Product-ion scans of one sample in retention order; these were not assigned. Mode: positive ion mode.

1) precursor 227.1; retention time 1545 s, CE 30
53.3 42
58.3 45
60.6 44
62.9 49
62.9 49
65.4 50
68.1 45
68.1 47
74.0 47
78.8 43
104.8 49
146.0 43
172.7 43
225.0 100

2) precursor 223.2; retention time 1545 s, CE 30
51.6 91
65.4 88
65.5 89
77.3 83
80.5 81
82.9 100
84.6 85
91.1 95
127.7 91
135.3 85
142.2 84
147.4 83

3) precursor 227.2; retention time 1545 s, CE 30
62.3 48
64.4 49
68.7 54
68.7 44
73.8 44
108.1 44
119.4 45
121.6 45
127.7 46
190.7 45
213.7 44
224.8 100
224.9 48
225.1 49

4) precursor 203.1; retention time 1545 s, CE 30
57.7 78
59.4 78
64.9 74
64.9 79
67.5 82
67.6 83
67.6 100
68.8 85
76.7 79
83.9 91
103.2 75
112.3 92
144.0 92
179.4 88

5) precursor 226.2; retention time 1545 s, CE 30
56.5 31
62.5 32
64.9 47
70.5 31
73.8 33
76.7 32
101.5 32
101.7 32
111.1 35
115.5 33
131.2 33
153.1 41
161.0 34
224.6 100

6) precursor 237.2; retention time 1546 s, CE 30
58.3 50
68.3 54
68.3 75
70.5 57
77.4 65
84.0 61
88.3 67
101.0 68
103.2 58
108.4 57
120.6 64
163.5 62
224.6 100
224.6 85

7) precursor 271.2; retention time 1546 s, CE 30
75.5 62
80.6 64
87.1 58
102.1 74
118.9 63
124.2 63
132.3 60
150.0 69
176.8 58
223.8 65
224.2 71
224.2 100
228.2 56
238.7 59

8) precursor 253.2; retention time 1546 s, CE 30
58.2 28
60.4 27
60.5 29
62.5 32
62.8 34
65.3 30
68.0 33
84.4 34
95.4 35
105.2 33
183.2 28
195.7 32
209.6 30
224.1 100

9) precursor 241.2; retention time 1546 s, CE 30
62.8 34
62.9 35
62.9 45
63.0 35
68.1 33
68.2 43
71.1 41
72.3 33
102.3 34
104.9 33
129.3 35
168.3 37
178.7 38
223.4 100

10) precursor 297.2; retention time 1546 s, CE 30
54.1 57
65.3 75
71.0 84
74.0 60
77.2 69
100.2 68
102.1 63
103.8 62
112.6 58
133.6 59
224.3 100
239.3 65

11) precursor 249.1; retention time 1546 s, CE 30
65.3 50
67.2 34
68.0 50
73.9 43
74.2 42
84.3 30
89.0 31
107.8 35
110.7 33
121.9 36
170.3 36
181.9 40
224.4 100

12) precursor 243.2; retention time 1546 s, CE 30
51.4 42
60.3 45
62.8 46
63.5 53
66.1 50
68.9 46
103.1 44
158.9 42
167.8 42
181.6 54
183.2 47
195.7 50
224.4 100
231.4 42

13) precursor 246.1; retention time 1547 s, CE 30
52.3 37
60.5 36
63.7 35
65.4 36
68.1 43
76.2 35
77.3 40
103.8 39
113.6 38
115.4 37
120.8 36
145.5 38
166.8 34
224.6 100

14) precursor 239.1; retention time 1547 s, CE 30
60.4 32
60.6 29
62.7 27
80.7 35
85.1 27
89.8 30
92.5 28
105.1 32
106.0 27
109.5 34
110.7 27
118.1 28
159.7 29
223.8 100

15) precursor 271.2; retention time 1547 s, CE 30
53.6 33
55.9 32
57.9 30
58.3 29
62.7 36
62.7 30
65.4 38
65.4 35
66.2 30
90.2 29
136.6 32
223.9 100
260.5 32
269.6 34

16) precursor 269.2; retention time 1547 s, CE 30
52.2 56
56.5 53
60.9 51
62.8 53
63.4 73
65.9 56
65.9 61
68.6 57
68.6 50
74.6 59
85.1 61
155.1 53
184.6 54
223.9 100

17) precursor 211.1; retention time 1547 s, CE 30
52.0 80
54.7 75
55.7 89
61.0 82
65.3 81
65.4 89
65.4 75
68.0 77
80.7 74
88.6 83
123.6 100
137.9 95
162.0 80
194.0 77

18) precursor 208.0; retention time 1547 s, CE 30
50.1 83
52.2 93
57.8 86
62.9 100
64.7 81
69.3 83
74.0 90
78.3 91
84.4 85
105.7 84
115.8 90
126.2 82
138.7 83
143.0 93

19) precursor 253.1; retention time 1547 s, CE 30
53.0 54
61.5 51
62.8 51
65.3 50
65.3 49
65.4 49
68.1 50
68.1 50
73.8 53
74.0 56
145.6 49
225.6 100
234.1 54
248.6 49

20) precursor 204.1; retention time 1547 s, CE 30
63.4 88
63.6 84
65.4 79
68.3 84
71.5 83
75.4 96
78.0 84
90.7 82
96.6 100
125.5 98
128.5 75
129.7 95
162.3 94
172.8 80

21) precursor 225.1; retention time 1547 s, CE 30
60.3 56
63.5 55
65.9 71
68.9 66
68.9 95
89.2 58
98.1 60
139.1 58
183.7 57
206.1 67
224.9 100
225.1 71

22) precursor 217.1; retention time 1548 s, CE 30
53.3 90
60.7 90
62.9 90
63.1 85
65.4 94
65.5 91
73.8 92
74.1 100
74.2 92
75.3 100
78.8 87
94.1 93
205.7 92
213.7 87

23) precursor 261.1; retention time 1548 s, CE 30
60.2 46
62.9 47
64.1 45
65.4 43
67.9 43
68.2 50
97.3 44
97.3 47
118.6 43
125.6 43
137.2 46
183.8 47
225.0 100
225.0 85

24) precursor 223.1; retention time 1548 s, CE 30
54.2 30
62.9 30
65.5 29
65.6 33
77.3 39
92.4 31
101.0 36
104.0 31
117.6 32
136.5 32
151.2 33
176.0 32
214.7 34
223.4 100

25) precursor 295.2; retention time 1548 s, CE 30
52.9 39
59.4 38
61.0 39
61.3 38
65.0 39
66.0 53
68.5 39
68.7 55
86.2 40
128.1 46
170.6 41
223.4 100
223.4 38
243.9 43

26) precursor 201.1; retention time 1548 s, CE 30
55.2 82
58.2 100
58.2 78
61.5 89
68.1 87
68.1 88
73.0 80
77.3 94
80.9 88
85.0 86
89.1 82
101.2 88
122.0 85
179.3 88

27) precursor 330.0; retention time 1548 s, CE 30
62.8 30
63.4 28
66.0 29
68.8 43
71.9 33
90.2 26
107.9 27
109.6 27
216.1 28
222.8 25
222.8 100
259.2 25
288.2 26
301.5 47

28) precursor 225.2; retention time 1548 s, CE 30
50.4 79
55.3 72
65.6 75
65.6 89
65.6 78
68.3 96
68.3 82
71.1 82
71.2 80
74.2 75
77.5 85
81.7 100
88.8 91
167.2 91

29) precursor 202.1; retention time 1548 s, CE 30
51.5 87
56.8 84
58.9 86
60.8 100
61.3 96
68.9 82
69.0 93
69.0 89
72.2 94
85.9 86
88.0 88
89.4 94
132.6 83
156.8 94

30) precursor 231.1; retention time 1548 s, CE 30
63.0 37
63.1 36
65.6 39
68.4 42
71.2 38
102.6 42
103.6 38
107.3 37
115.6 38
161.0 36
161.0 39
180.1 36
224.2 100
224.6 47

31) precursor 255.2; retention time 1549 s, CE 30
63.0 49
63.0 45
64.6 41
65.5 40
71.1 49
71.1 42
72.6 39
88.5 41
110.6 46
135.1 41
156.3 41
217.0 44
223.9 100
223.9 66

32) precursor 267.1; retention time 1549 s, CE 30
53.8 50
58.9 47
63.5 46
63.6 46
66.7 53
71.8 59
80.8 52
82.8 48
85.4 54
87.6 49
223.9 69
223.9 100
240.7 50
253.3 50

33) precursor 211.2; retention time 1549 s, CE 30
51.0 90
54.4 85
54.7 82
62.9 81
63.1 90
68.2 90
77.3 79
77.4 82
80.2 88
97.9 98
98.1 84
115.3 98
127.3 100
167.1 87

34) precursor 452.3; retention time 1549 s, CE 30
55.5 58
60.5 54
65.3 53
65.4 50
71.0 51
74.1 49
77.1 50
102.3 50
104.4 50
225.1 100
301.5 73
370.7 53
405.8 63
426.1 51

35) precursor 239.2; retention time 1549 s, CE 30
61.0 67
63.6 70
68.8 64
68.9 67
77.5 63
89.3 57
89.3 58
100.1 65
108.5 62
124.2 58
150.5 67
172.8 61
186.4 58
224.5 100

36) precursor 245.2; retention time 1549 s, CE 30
62.9 54
63.0 57
63.0 52
65.6 48
68.2 52
68.2 59
84.6 52
87.7 47
97.4 48
106.4 51
144.5 50
148.5 53
224.4 100
224.4 67

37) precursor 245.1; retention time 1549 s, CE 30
62.8 43
65.3 44
65.4 58
71.0 47
77.6 42
94.4 47
98.8 46
105.3 50
109.4 45
116.0 48
128.6 42
174.6 54
181.4 41
225.6 100

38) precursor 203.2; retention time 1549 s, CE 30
60.5 77
62.9 89
65.4 94
68.1 91
68.1 88
70.5 80
92.6 83
97.3 98
119.4 76
119.7 100
141.4 81
154.7 76
172.2 99
193.5 91

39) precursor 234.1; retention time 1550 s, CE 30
63.4 61
63.4 66
63.5 59
64.4 57
77.2 61
79.7 58
131.6 62
133.1 55
159.4 58
162.9 57
194.9 63
203.1 57
203.1 56
224.7 100

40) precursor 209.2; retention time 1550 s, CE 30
51.6 88
55.2 94
59.3 100
63.0 90
77.4 97
88.5 92
97.5 91
99.1 92
102.8 94
204.7 93

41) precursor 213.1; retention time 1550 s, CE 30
50.3 83
56.9 83
65.3 76
65.4 84
65.4 93
74.0 96
82.7 83
83.0 92
89.1 87
90.2 100
113.2 89
158.5 87
168.2 87
210.2 91

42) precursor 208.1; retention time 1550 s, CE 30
57.5 84
59.3 83
62.8 83
77.2 97
77.3 94
88.6 78
92.6 93
112.9 97
123.7 82
126.9 92
142.4 77
152.3 89
184.5 80
188.7 100

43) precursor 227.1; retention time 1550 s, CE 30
54.6 33
58.8 36
63.4 40
68.7 32
68.7 39
94.0 40
103.1 37
108.4 36
140.0 33
158.9 35
177.2 35
178.1 33
224.8 100
224.9 42

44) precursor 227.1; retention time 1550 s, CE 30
52.2 42
54.1 41
55.5 41
70.9 55
70.9 55
71.6 55
82.0 43
96.3 51
97.0 50
145.2 49
147.1 50
225.0 100

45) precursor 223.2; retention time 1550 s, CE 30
62.9 79
65.3 78
67.9 82
68.0 100
68.3 78
73.8 95
89.1 82
93.1 95
99.7 87
102.1 79
102.2 92
112.3 79
117.2 82
193.4 89

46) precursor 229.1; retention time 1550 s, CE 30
58.7 88
58.8 74
63.5 80
65.1 69
66.8 88
69.0 83
74.8 78
95.1 73
105.6 87
115.9 74
189.5 73
224.8 100

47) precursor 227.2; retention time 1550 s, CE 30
52.8 47
62.9 47
65.4 57
65.4 46
65.5 45
66.3 47
74.7 49
88.5 47
102.5 52
126.8 62
128.2 55
190.2 52
206.4 50
225.6 100

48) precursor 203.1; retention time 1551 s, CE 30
51.4 79
53.6 81
58.3 93
62.9 89
65.4 90
65.5 96
74.1 94
81.0 90
92.7 91
97.2 89
113.4 83
132.8 85
183.1 100
194.7 99

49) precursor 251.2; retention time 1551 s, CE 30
50.1 37
50.1 41
56.6 39
62.8 45
64.5 41
65.4 43
65.4 32
68.1 47
70.9 43
74.0 39
82.5 37
102.2 42
205.2 38
224.4 100

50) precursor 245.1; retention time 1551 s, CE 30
53.3 79
55.0 75
63.5 77
71.6 84
81.4 81
81.7 73
88.5 77
91.3 78
93.4 77
160.9 78
174.5 76
184.2 80
221.3 81
224.4 100

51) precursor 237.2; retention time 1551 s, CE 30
58.2 81
58.8 81
58.8 76
66.1 77
72.4 92
72.6 92
74.9 95
80.5 89
139.5 78
140.6 81
151.4 78
184.3 90
224.6 90
224.6 100

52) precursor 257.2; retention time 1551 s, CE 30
50.2 27
54.4 28
55.7 27
63.9 26
65.4 27
68.2 29
76.3 30
102.1 32
105.8 26
149.5 30
198.7 32
223.8 100

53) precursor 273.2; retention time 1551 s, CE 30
58.8 36
62.8 31
63.5 31
63.5 34
66.0 31
68.8 36
70.8 32
78.0 31
103.2 31
114.0 34
169.4 36
196.4 31
214.2 32
223.8 100

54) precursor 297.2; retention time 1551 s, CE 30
60.5 27
62.8 32
68.1 36
71.0 32
88.4 35
97.0 28
117.1 33
121.8 29
130.9 27
171.3 28
171.4 28
183.6 28
224.5 100
284.0 33

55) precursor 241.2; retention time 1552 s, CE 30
60.2 44
63.8 44
143.3 44
181.7 48
224.5 100
225.1 50

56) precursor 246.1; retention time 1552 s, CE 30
58.0 31
62.9 41
65.1 33
65.9 35
74.9 36
120.7 33
147.8 33
166.0 38
179.9 34
187.9 36
201.1 31
222.7 100
222.7 65

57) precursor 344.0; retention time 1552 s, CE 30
59.7 24
61.0 24
63.5 33
63.5 28
68.7 26
68.7 24
81.2 25
102.6 27
174.0 27
193.4 25
222.6 100
225.1 30
281.5 29
301.5 44

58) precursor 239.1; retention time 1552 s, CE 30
65.5 44
65.5 43
68.2 41
68.2 43
71.0 47
71.1 42
74.0 43
84.6 41
178.1 43
179.3 43
192.1 42
217.7 44
219.3 44
224.7 100

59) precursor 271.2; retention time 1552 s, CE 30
54.6 33
62.7 44
65.3 40
65.4 32
80.2 34
82.1 32
84.3 33
117.4 39
124.2 34
133.4 42
151.9 35
204.7 36
225.3 100
229.7 37

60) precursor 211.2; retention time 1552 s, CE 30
57.0 71
62.8 100
62.9 73
62.9 71
65.3 70
73.2 69
81.7 76
104.5 91
107.1 80
152.5 79
152.9 80
159.7 81
160.6 69
178.8 76

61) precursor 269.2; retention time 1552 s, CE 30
51.1 51
66.0 53
68.7 62
68.7 49
68.8 50
82.7 49
84.0 50
98.0 55
133.3 50
212.4 50
223.9 81
223.9 100
225.1 60
230.1 52

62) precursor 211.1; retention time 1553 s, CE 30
51.5 87
54.7 86
60.9 90
62.9 84
65.3 97
65.4 88
67.4 94
71.0 85
71.0 99
74.0 100
119.4 94
141.3 90
143.4 86
188.2 87

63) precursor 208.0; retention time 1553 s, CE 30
51.6 94
56.5 95
63.5 78
66.0 83
68.1 90
68.8 93
69.2 87
76.2 79
93.5 89
95.6 100
135.9 90

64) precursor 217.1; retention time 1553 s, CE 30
62.1 65
62.9 67
63.0 74
63.0 93
65.5 75
65.5 80
68.2 100
72.8 65
75.9 69
77.4 79
91.4 68
126.1 68
170.3 81
190.6 72

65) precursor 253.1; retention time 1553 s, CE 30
58.8 78
59.2 66
60.0 67
68.7 69
77.2 68
78.1 74
96.0 76
121.2 77
143.7 70
176.6 70
191.5 69
224.2 100
224.2 90
225.1 78

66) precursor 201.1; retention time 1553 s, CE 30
51.5 83
62.8 100
63.0 79
65.6 100
76.8 89
109.8 85
110.2 76
117.1 78
119.9 95
160.5 77
188.7 98

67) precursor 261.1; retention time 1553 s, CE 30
50.9 36
60.5 40
60.5 40
64.4 45
65.5 36
68.1 56
74.0 38
74.0 38
77.2 40
95.6 36
109.6 40
110.5 40
156.4 40
225.5 100

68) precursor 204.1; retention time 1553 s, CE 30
62.7 93
65.3 63
67.0 67
68.1 100
77.2 85
84.4 76
92.1 69
93.3 76
94.4 68
95.5 73
132.9 68
133.3 66
135.5 64

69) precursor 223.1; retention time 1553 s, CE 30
60.4 73
62.8 100
65.1 75
77.4 73
77.8 70
84.1 70
88.8 79
99.6 74
111.5 79
142.1 73
142.5 70
165.3 74
174.2 72
197.9 70

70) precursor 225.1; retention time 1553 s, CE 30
51.2 66
60.4 70
82.7 71
85.7 67
135.3 75
135.9 71
141.1 65
144.6 65
179.5 67
185.5 64
185.7 66
190.2 64
224.9 100
225.1 73

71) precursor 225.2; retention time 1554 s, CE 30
60.5 30
63.0 30
63.1 31
65.6 36
68.1 39
68.3 32
69.4 35
71.0 35
71.2 32
73.8 37
91.0 35
113.6 30
121.7 30
222.8 100

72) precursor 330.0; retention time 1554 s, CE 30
50.3 81
60.5 85
60.5 100
65.4 81
68.1 100
68.2 81
80.8 83
88.7 84
90.8 83
156.1 85
190.9 95
198.9 91
254.4 89
285.0 83

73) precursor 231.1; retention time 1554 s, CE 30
55.5 29
57.3 26
60.6 31
65.9 31
68.1 30
78.1 28
83.6 34
97.4 33
118.1 36
121.3 32
131.1 34
133.2 36
223.9 100

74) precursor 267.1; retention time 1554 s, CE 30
62.9 78
65.5 69
68.1 86
68.1 89
71.0 74
73.3 74
102.1 69
113.4 70
130.0 83
144.0 69
150.2 71
224.2 100
224.2 91
265.2 77

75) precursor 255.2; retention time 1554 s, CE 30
50.5 52
51.2 51
52.3 45
54.1 44
57.2 47
58.1 56
65.4 65
92.5 52
107.3 43
112.6 52
148.5 49
225.6 100

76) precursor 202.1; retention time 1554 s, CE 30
52.7 89
54.5 100
68.7 88
70.6 87
71.5 91
71.6 82
74.7 87
77.9 86
77.9 89
77.9 85
84.8 92
95.6 80
112.7 82
134.7 87

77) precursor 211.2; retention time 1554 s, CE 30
62.9 85
65.2 70
65.4 75
65.4 94
68.3 81
69.0 88
69.8 74
113.0 100
126.5 93
128.5 83
133.5 78

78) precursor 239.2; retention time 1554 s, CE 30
50.8 19
62.1 17
62.8 22
63.0 24
65.5 17
70.9 18
71.1 19
92.9 19
123.2 17
151.1 19
174.4 19
221.6 100
228.8 20
239.1 21

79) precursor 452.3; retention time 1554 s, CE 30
61.1 32
97.8 28
135.0 32
135.0 29
185.6 28
221.5 58
221.6 100
225.1 30
257.4 30
293.9 30
301.5 27
326.1 31
382.0 30
408.2 29

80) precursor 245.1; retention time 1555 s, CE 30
54.6 48
65.4 55
65.4 53
68.1 47
68.2 46
71.0 48
74.1 55
80.8 49
102.1 48
129.5 49
157.2 49
169.0 51
198.2 46
224.4 100

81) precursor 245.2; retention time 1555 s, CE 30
53.8 58
59.2 58
59.8 57
60.2 57
62.1 64
65.2 62
68.0 70
70.9 62
91.6 57
95.6 58
130.7 66
215.1 61
225.1 100
238.2 58

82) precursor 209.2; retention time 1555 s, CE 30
55.0 81
65.5 77
65.5 84
66.6 75
68.1 81
68.4 83
77.4 100
78.5 75
80.8 97
98.8 75
116.7 86
119.0 76
126.8 93
203.6 99

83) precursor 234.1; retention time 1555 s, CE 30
51.7 56
52.0 55
61.1 65
63.5 65
63.6 68
66.1 63
68.2 61
68.7 78
93.9 66
100.3 57
158.1 61
189.3 64
210.9 63
224.7 100

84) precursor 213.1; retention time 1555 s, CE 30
51.3 79
58.8 96
63.5 82
63.5 100
65.7 81
73.8 88
74.8 77
78.1 95
86.8 86
97.5 92
109.2 82
116.0 79
121.7 88
207.8 76

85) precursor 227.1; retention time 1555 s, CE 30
64.9 79
67.6 63
67.6 66
67.6 62
69.7 54
70.5 53
73.3 54
83.9 53
91.7 57
118.1 53
133.7 55
149.0 71
150.1 54
225.0 100

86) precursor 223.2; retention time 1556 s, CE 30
57.1 81
58.2 73
58.4 66
59.6 75
65.1 79
71.1 76
74.8 100
74.8 72
88.2 72
102.4 83
127.1 74
164.3 73
177.3 72
199.0 86

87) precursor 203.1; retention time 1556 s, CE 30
61.3 83
65.2 100
67.9 93
70.7 90
71.2 80
73.8 90
83.5 78
88.2 76
125.0 87
133.7 75
140.7 77
181.6 77
186.5 82
200.9 78

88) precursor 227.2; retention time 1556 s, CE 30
58.4 74
65.2 75
71.5 82
71.6 87
85.1 77
102.1 84
102.9 100
105.1 84
108.8 75
112.6 74
161.1 82
179.0 79
210.6 88
224.9 99

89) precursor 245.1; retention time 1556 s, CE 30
57.3 44
63.8 60
78.1 49
89.3 47
95.6 55
97.7 53
98.3 49
122.5 51
224.4 100
225.1 77

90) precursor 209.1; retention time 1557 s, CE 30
54.0 79
60.9 82
61.2 89
63.6 100
68.9 87
68.9 96
69.2 78
78.1 95
82.0 86
104.3 88
114.4 88
143.9 98
158.1 91
207.5 91

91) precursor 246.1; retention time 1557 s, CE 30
60.3 55
66.1 68
68.8 72
68.9 56
71.7 68
89.4 57
107.3 56
107.3 61
108.9 53
156.4 63
172.2 64
210.1 57
224.4 63
224.4 100

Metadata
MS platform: Thermo Q Exactive HF-X Orbitrap
Method: reversed phase C30, polarity switching
Run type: pooled QC
Sample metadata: sec fraction: QC Pool; material: Blood (plasma); chromatography: Reversed phase; Thermo Accucore C30 (150 x 2.1 mm, 2.6 µm)
Dataset: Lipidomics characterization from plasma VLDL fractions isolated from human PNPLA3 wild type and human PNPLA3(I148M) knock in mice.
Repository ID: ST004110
